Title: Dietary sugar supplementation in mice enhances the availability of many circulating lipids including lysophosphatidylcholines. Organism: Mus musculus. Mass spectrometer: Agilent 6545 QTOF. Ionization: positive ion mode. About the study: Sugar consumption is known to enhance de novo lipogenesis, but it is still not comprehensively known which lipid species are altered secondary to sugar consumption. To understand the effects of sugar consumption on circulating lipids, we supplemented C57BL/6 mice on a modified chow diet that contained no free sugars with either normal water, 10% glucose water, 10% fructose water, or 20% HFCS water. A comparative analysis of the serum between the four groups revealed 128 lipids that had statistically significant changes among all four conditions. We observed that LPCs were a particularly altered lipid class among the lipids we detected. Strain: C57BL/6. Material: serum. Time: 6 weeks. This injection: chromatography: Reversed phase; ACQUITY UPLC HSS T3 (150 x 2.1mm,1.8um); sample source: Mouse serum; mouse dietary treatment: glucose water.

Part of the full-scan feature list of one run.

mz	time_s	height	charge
253.2	126	6.8e2	-
469.3	126	5.0e2	-
303.2	126	3.0e2	-
1496.6	127	3.2e2	-
804.5	127	3.0e2	-
357.2	127	8.6e2	-
247.2	127	8.0e2	-
832.5	128	7.7e2	-
788.5	128	7.2e2	-
588.8	128	3.9e2	-
744.5	129	8.9e2	1
444.3	129	4.1e2	-
447.3	129	3.8e2	-
401.2	130	5.4e2	-
789.5	130	4.6e2	-
833.5	130	4.0e2	-
560.3	131	5.7e2	-
701.4	131	4.7e2	-
440.3	131	2.8e2	-
656.4	132	6.6e2	-
630.4	132	5.2e2	-
514.4	132	8.0e2	-
385.2	132	3.3e2	-
543.3	132	2.6e2	-
700.4	133	7.1e2	-
528.4	133	2.5e2	-
172.2	133	1.0e3	-
484.4	133	9.9e2	1
484.3	134	1.5e3	1
269.2	134	8.3e2	-
612.4	134	4.7e2	-
317.2	134	2.8e2	-
255.2	135	3.8e2	-
502.3	136	8.9e2	1
415.2	136	8.1e2	-
559.4	136	7.0e2	-
389.3	136	3.6e2	-
484.3	137	1.1e3	-
344.3	137	4.0e2	-
343.3	138	9.2e2	-
